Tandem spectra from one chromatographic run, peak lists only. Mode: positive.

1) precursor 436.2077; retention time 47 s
Top, > 70 %: [105.0687]
High, 30–70 %: [122.0948]
Mid, 10–30 %: [103.0518]
Low, ≤ 10 %: [106.0707 120.0820 130.9765 147.0625 159.0963 169.0551 184.0812 255.0551 258.0708 295.0753 380.1852 434.2082]

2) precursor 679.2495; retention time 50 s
Top, > 70 %: [365.1342]
High, 30–70 %: [337.1047]
Mid, 10–30 %: [338.1012 366.1373]
Low, ≤ 10 %: [339.1099 367.1430]

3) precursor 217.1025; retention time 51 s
Top, > 70 %: [217.1018]
Mid, 10–30 %: [105.0290 133.1057]
Low, ≤ 10 %: [109.1011 115.0892 116.0317 119.0819 122.0683 130.0489 133.0162 137.0895 146.0636 148.0562 153.0878 174.1098 179.0661 181.1232 182.1414 185.0373 187.0385 197.0100 215.1414]

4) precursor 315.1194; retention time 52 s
Top, > 70 %: [149.0578]
Mid, 10–30 %: [105.0326 150.0609 177.0911]
Low, ≤ 10 %: [313.1630]

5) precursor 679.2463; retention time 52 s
Top, > 70 %: [365.1349]
High, 30–70 %: [337.1045 366.1385]
Mid, 10–30 %: [338.1125]
Low, ≤ 10 %: [165.0976 177.8603 229.0778 314.0415 335.1983 337.1963 339.1373 351.0963 367.1351 373.1317 412.0400 518.7924 522.3715 565.1406 567.6721 586.9996 623.8315 675.2262]

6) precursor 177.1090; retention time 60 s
Top, > 70 %: [141.0901]
Mid, 10–30 %: [97.0617 97.9666 99.0776 105.0344 118.0635 123.0425 123.0779 142.0937 157.0759]
Low, ≤ 10 %: [93.0742 106.9907 112.0425 117.9350 119.0710 122.0793 124.0843 125.0038 131.9726 144.9795 153.9524 158.0496 159.0986 161.0586 163.1364 170.9630 171.1216 175.1081]

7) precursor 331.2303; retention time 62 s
Top, > 70 %: [149.0584]
Mid, 10–30 %: [105.0325 227.1388 331.2316]
Low, ≤ 10 %: [150.0616 228.1430 234.1670]

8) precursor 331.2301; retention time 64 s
Top, > 70 %: [149.0575]
Mid, 10–30 %: [105.0320 150.0617 227.1380 331.2312]
Low, ≤ 10 %: [185.1292 187.1038 228.1416]

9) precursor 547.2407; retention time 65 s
Top, > 70 %: [188.0688 205.0939]
High, 30–70 %: [146.0576]
Mid, 10–30 %: [118.0639 130.0636 170.0578 189.0728 206.0990 207.1080 337.1005 365.1319]
Low, ≤ 10 %: [117.0582 119.0667 132.0549 142.0585 144.0807 147.0552 163.0755 164.0697 187.9505 209.1243 231.1712 281.0956 341.9403 352.1215 412.0925 509.4967 526.9938]

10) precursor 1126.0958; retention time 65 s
Top, > 70 %: [188.0698 205.0959]
High, 30–70 %: [922.0125]
Mid, 10–30 %: [146.0588 206.0973 923.0178]
Low, ≤ 10 %: [132.0768 159.0906 175.9854 189.0707 207.0994 476.5424 497.1372 677.9567 789.9911 803.1891]

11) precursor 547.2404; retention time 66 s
Top, > 70 %: [188.0684 205.0961]
High, 30–70 %: [146.0583]
Mid, 10–30 %: [118.0657]
Low, ≤ 10 %: [130.0596 132.0750 142.0673 143.0708 144.0789 147.0612 159.0874 170.0603 189.0715 206.1007 209.1241 337.1039]

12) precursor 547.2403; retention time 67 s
Top, > 70 %: [205.0957]
High, 30–70 %: [146.0579 188.0693]
Mid, 10–30 %: [144.0782 159.0898 206.0971]
Low, ≤ 10 %: [118.0644 147.0619 163.0729 170.0587 189.0687 209.1243 337.1027]

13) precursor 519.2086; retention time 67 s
Top, > 70 %: [188.0693 205.0962]
High, 30–70 %: [146.0583]
Mid, 10–30 %: [144.0799 159.0905 206.0986]
Low, ≤ 10 %: [117.0667 118.0639 130.0634 132.0765 147.0637 163.1186 170.0585 189.0717 209.1232]

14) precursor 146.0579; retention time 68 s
Top, > 70 %: [118.0627 144.0795 146.0579]
Mid, 10–30 %: [91.0540 115.0523 117.0564 128.1047]
Low, ≤ 10 %: [101.0544 102.0462 104.0056 105.0315 116.0583 119.0695 120.0667 123.0941 126.0430 129.1096 143.0721 144.0481]

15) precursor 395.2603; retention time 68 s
Top, > 70 %: [209.1249]
Mid, 10–30 %: [188.0689 210.1274]
Low, ≤ 10 %: [103.0811 106.0329 111.0409 146.0567 171.0904 173.1248 177.0906 187.0521 198.1148 205.0970 211.0896 211.1255 337.0972 347.0732 359.2531]

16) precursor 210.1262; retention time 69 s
Top, > 70 %: [105.0314 210.1274]
High, 30–70 %: [123.0389 125.0651 135.0463 143.9996 146.0587 151.0397 162.0133 167.0730 177.0519 181.0589 181.0777 190.0853]
Mid, 10–30 %: [149.0612 153.0867 163.0754 165.0576 182.0045 196.0633]

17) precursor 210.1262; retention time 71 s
Top, > 70 %: [149.0555 151.0382 210.1252]
High, 30–70 %: [105.0338 111.0780 125.0578 144.0760 150.0624 166.0927 167.0693 177.0517 191.0769 195.0645]
Mid, 10–30 %: [108.0170 123.1183 151.1090 153.0512 170.9058 191.0293 197.0081]

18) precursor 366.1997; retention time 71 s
Top, > 70 %: [205.0970]
High, 30–70 %: [118.0621 136.0705 146.0543 150.9844 167.0653 188.0631 189.0653 195.0984 204.0747 233.0730 275.0846 282.0963 327.3206 331.1264 337.2104 343.8914 350.1412]
Mid, 10–30 %: [132.0869 135.0417 145.0226 209.1299 284.0800 296.0937 301.1268 321.0526 333.1991 349.1365]

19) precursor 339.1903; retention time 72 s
Top, > 70 %: [337.1020]
High, 30–70 %: [188.0695 205.0967]
Mid, 10–30 %: [118.0635 144.0789]
Low, ≤ 10 %: [105.0301 105.0688 115.0498 116.0553 117.0555 119.9709 130.0588 132.0458 132.0755 133.0850 142.0628 143.0753 144.0450 146.0593 146.1837 159.0898 163.0739 170.0569 189.0667 206.1022 207.0593 231.8999 243.0855]

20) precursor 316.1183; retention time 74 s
Top, > 70 %: [149.0577]
Mid, 10–30 %: [105.0323 150.0630 177.0886]
Low, ≤ 10 %: [106.0371 151.0631 178.0915 314.1714]

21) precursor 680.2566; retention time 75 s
Top, > 70 %: [365.1350]
High, 30–70 %: [337.1011]
Mid, 10–30 %: [205.0944 338.1066 366.1375]
Low, ≤ 10 %: [167.0684 177.9850 183.1275 185.0427 205.9851 206.1049 255.1027 275.0914 339.0989 364.4193 365.4523 367.1388 371.1144 451.0728 503.1665 511.0552 531.0638 544.6100]

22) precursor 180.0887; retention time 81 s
Top, > 70 %: [143.1042 180.0877]
High, 30–70 %: [171.0805]
Mid, 10–30 %: [91.0521 118.0470 119.0145 125.0472 125.0952 127.0091 127.0472 129.0224 137.0266 139.9747 141.0588 141.9541 144.1086 147.0431 153.0730 157.9721 159.9669 163.0424 164.0696 165.0847 168.0947 169.0524 170.0932 172.0773 178.0591]

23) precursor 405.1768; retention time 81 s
Top, > 70 %: [245.0665]
High, 30–70 %: [359.1729]
Mid, 10–30 %: [105.0307 181.0522 217.0747 244.0566 246.0728 251.0363 263.0771 264.0878]
Low, ≤ 10 %: [138.0408 141.0194 155.0669 165.0438 177.0551 191.0540 200.0650 202.0886 215.0625 228.0610 242.2677 243.1567 253.0552 269.1093 277.0997 323.2007 365.1252 365.1595]

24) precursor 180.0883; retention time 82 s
Top, > 70 %: [143.1059 171.0845 180.0884]
Mid, 10–30 %: [91.0560 107.0858 110.0376 119.0515 123.9448 125.0923 126.1000 127.0047 137.0360 141.9577 145.0178 145.9291 151.0798 155.0340 156.0788 159.0286 159.0711 159.9804 161.0582 162.0514 162.0779 165.0874 168.0510 171.0384 178.0592]

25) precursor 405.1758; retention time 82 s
Top, > 70 %: [245.0678]
High, 30–70 %: [199.0657 217.0717 263.0788 359.1744]
Mid, 10–30 %: [105.0307 115.9996 127.0074 129.0200 144.1118 151.0456 183.1008 217.1026 246.0770 247.0694 254.0780 323.1401 327.0762 341.1638 361.1890]
Low, ≤ 10 %: [114.0995 137.0231 149.0583 155.0393 163.0726 181.0536 187.0630 244.0691]

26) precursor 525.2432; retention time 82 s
Top, > 70 %: [365.1340]
High, 30–70 %: [366.1382]
Mid, 10–30 %: [367.1362]
Low, ≤ 10 %: [105.0321 106.0411 124.9873 191.0459 205.0331 205.0701 232.9032 242.9585 282.0898 292.9513 340.0643 347.1315 365.7792 369.1521 370.0552 385.1165 451.0516 505.2021]

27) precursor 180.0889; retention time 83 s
Top, > 70 %: [143.1042 180.0873]
High, 30–70 %: [97.9686 118.0464 159.9686 171.0835]
Mid, 10–30 %: [97.1007 102.0341 105.0342 107.0796 122.0639 125.0925 127.0025 127.0495 139.9653 141.9593 147.0383 148.0526 149.0519 157.0465 157.9729 159.0260 159.0760 163.0831 163.9346 165.0835 172.0800 178.0904]

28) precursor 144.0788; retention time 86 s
Top, > 70 %: [144.0790]
Mid, 10–30 %: [107.0829 108.0858 115.0529 117.0567 125.0933]
Low, ≤ 10 %: [89.0391 97.0987 103.0528 104.0036 104.0502 116.0531 123.8938 126.0959 128.0502 142.0645]

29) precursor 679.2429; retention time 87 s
Top, > 70 %: [365.1326]
High, 30–70 %: [337.1016]
Mid, 10–30 %: [338.1052 366.1393]
Low, ≤ 10 %: [136.0717 164.0569 224.9289 267.8909 282.9484 365.2278 367.1453 398.1429 454.2153 468.7792 472.7305 481.3326 523.1711 543.0842 587.0378 590.4967 594.5765]

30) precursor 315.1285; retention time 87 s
Top, > 70 %: [149.0584]
High, 30–70 %: [105.0312]
Mid, 10–30 %: [150.0618 177.0883]
Low, ≤ 10 %: [111.1142 123.0786 149.1347 157.0833 180.0918 183.0973 202.0744 214.9547 217.0703 221.0220 248.0390 261.1716 272.0461 279.1454 283.0320 296.2784 313.0556 313.1589]

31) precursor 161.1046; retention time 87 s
Top, > 70 %: [144.0794]
Mid, 10–30 %: [105.0321 115.0539 145.0827]
Low, ≤ 10 %: [91.0509 116.0574 117.0591 143.0725]

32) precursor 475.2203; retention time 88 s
Top, > 70 %: [144.0784]
High, 30–70 %: [161.1076]
Mid, 10–30 %: [365.1369]
Low, ≤ 10 %: [117.0727 143.0706 144.1125 145.0789 162.1093 260.9821 272.9849 280.0731 299.0775 311.1660 313.0508 320.9102 331.0609 340.2035 341.2127 359.1551 376.0136 397.0607 414.0319 418.0872 418.8559 460.4741]

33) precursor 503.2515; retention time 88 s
Top, > 70 %: [144.0791]
High, 30–70 %: [161.1060]
Mid, 10–30 %: [444.9749]
Low, ≤ 10 %: [105.0260 111.0577 117.0684 128.0622 144.1476 149.0607 162.1121 205.0871 302.0625 307.0205 362.1341 372.1547 411.1323 444.8281 462.0112]

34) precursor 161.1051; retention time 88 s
Top, > 70 %: [144.0792]
Mid, 10–30 %: [115.0537 145.0827]
Low, ≤ 10 %: [91.0540 105.0315 117.0577 143.0719]

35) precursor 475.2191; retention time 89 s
Top, > 70 %: [144.0795]
High, 30–70 %: [161.1046]
Mid, 10–30 %: [143.0707 145.0817]
Low, ≤ 10 %: [127.0473 146.0876 149.0534 155.0596 162.1109 223.0960 255.0803 279.0526 315.0816 320.1271 344.0538 396.1540 459.2803]

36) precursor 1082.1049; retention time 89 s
Top, > 70 %: [144.0790]
High, 30–70 %: [161.1051]
Mid, 10–30 %: [145.0806]
Low, ≤ 10 %: [75.9573 115.0550 157.0813 162.1089 261.1556 487.0287 826.8798 862.5070 922.0173 944.5141 1004.0451]

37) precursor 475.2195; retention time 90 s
Top, > 70 %: [144.0791]
Mid, 10–30 %: [145.0823 161.1060]
Low, ≤ 10 %: [117.0715 143.1087 145.0581 146.0034 155.0620 162.1075 181.0562 184.0541 185.0020 185.0751 229.0385 246.9631 261.1073 314.9898 315.1283 321.0348 332.0568 348.1111 377.1401 407.0306 436.0451 437.0794]

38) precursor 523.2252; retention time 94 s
Top, > 70 %: [365.1344]
High, 30–70 %: [366.1385]
Mid, 10–30 %: [367.1390]
Low, ≤ 10 %: [163.0525 182.0876 187.0657 200.0672 203.0620 209.1299 231.1738 233.0366 281.1321 287.0769 310.0096 325.1480 326.0952 337.0997 356.1171 369.1460 455.4619 480.9881 498.9872]

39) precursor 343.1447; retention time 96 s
Top, > 70 %: [163.0735]
High, 30–70 %: [105.0315]
Mid, 10–30 %: [164.0762]
Low, ≤ 10 %: [106.0350 181.0783 183.0978]

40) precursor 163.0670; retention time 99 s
Top, > 70 %: [105.0319]
Mid, 10–30 %: [139.9816 144.0792]
Low, ≤ 10 %: [106.0368 108.0301 114.9484 121.0971 123.0813 127.0472 128.0194 131.0196 133.0208 135.0763 137.9824 138.0478 140.9856 147.0793]

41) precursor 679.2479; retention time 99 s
Top, > 70 %: [365.1342]
High, 30–70 %: [337.1028 366.1375]
Mid, 10–30 %: [338.1093 367.1404]
Low, ≤ 10 %: [136.0717 163.0728 207.0335 335.1780 366.2164 383.0928 411.2330 423.0083 496.1002 516.9687 520.2830 524.5181 543.1074 548.4907 552.8623 580.2797 581.6310 641.8762]

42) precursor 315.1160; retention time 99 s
Top, > 70 %: [149.0582]
High, 30–70 %: [105.0322 150.0634]
Mid, 10–30 %: [177.0894 264.1585 313.1636]
Low, ≤ 10 %: [106.0410 107.0343 116.0723 130.0633 141.0942 151.0626 151.1212 170.0517 178.0910 211.1358 221.0634 226.1232 228.9934 230.1471 249.1550 259.0361 265.2422 267.1527 270.1769 272.0625 287.9973 300.1581]

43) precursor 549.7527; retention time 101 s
Top, > 70 %: [549.7549]
High, 30–70 %: [337.1028]
Mid, 10–30 %: [235.0988 339.1041 365.1324 465.2088 538.4962]
Low, ≤ 10 %: [115.9545 126.0542 155.1164 171.0799 233.0638 234.0763 313.2103 332.6548 342.1717 364.1685 367.0653 368.1555 388.1928 392.1908 416.1096 445.1802 472.2378 485.1261 520.1378 535.1718 540.6082]

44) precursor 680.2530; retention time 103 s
Top, > 70 %: [365.1333]
High, 30–70 %: [337.1024 366.1364]
Mid, 10–30 %: [338.1044]
Low, ≤ 10 %: [144.0426 213.0555 233.0578 246.0204 264.1036 291.0385 339.1097 365.1897 367.1408 381.1197 385.2216 389.0748 439.1060 442.4578 456.5488 487.5113 495.1087 501.2280 526.7014 545.1294 548.5187 572.5660 662.0444]

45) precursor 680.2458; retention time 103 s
Top, > 70 %: [365.1329]
High, 30–70 %: [337.1039 366.1377]
Low, ≤ 10 %: [135.0440 139.0847 143.1064 191.1036 220.0655 243.8362 247.0507 293.0977 321.0599 338.1011 359.4454 367.1364 381.1043 383.1447 445.4365 479.0065 507.1434 508.1558 511.4912 526.2501 549.8002 645.1801]

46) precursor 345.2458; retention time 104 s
Top, > 70 %: [163.0744]
High, 30–70 %: [105.0322]
Mid, 10–30 %: [106.0384 164.0763 227.1337 345.2482]
Low, ≤ 10 %: [95.0487 111.0577 112.1099 123.0103 125.0918 149.0558 201.1317 208.0043 214.0725 214.1103 222.0554 225.1199 256.0561 257.1549 266.9449 285.1165 294.9966 303.0309 313.0733]

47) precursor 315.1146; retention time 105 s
Top, > 70 %: [149.0571]
High, 30–70 %: [105.0315]
Mid, 10–30 %: [150.0632 177.0880]
Low, ≤ 10 %: [117.0060 127.0742 149.0340 151.0393 151.0661 156.0117 156.9892 178.0906 206.0992 211.1434 212.1366 227.8846 237.0662 246.9975 252.0538 265.1840 277.1991 277.7058 278.9662 279.1921 295.0751 305.1526 307.1738 313.1547]

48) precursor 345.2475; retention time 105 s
Top, > 70 %: [105.0312 163.0731]
High, 30–70 %: [227.1370 345.2463]
Mid, 10–30 %: [164.0771]
Low, ≤ 10 %: [100.0386 145.1280 166.0826 183.0992 185.1319 186.1505 194.0447 233.0549 261.0850 273.2215 281.1056 284.1706 286.0169 287.0818 292.0298 295.1947 299.0845 313.0030 313.2633 317.1886 328.2494 329.1506 332.0135]

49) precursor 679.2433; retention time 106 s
Top, > 70 %: [337.1025 365.1320]
High, 30–70 %: [366.1385]
Low, ≤ 10 %: [110.0710 164.0722 202.1113 205.0900 217.1495 338.1056 338.2336 367.1305 367.1572 469.7485 486.0684 509.0570 547.6113]

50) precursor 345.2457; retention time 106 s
Top, > 70 %: [163.0741]
High, 30–70 %: [105.0323]
Mid, 10–30 %: [164.0770 227.1368 345.2460]
Low, ≤ 10 %: [313.1789]

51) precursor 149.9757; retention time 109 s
Top, > 70 %: [149.9760]
High, 30–70 %: [105.0313]
Mid, 10–30 %: [93.0665 97.9882 98.0020 101.0385 104.0057 113.9382 117.0146 119.0189 133.0781 134.9539 137.0592 138.0269 139.0284 139.0612 146.0299]

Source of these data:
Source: Homo sapiens
Instrument: maXis
Material: skin swab
Data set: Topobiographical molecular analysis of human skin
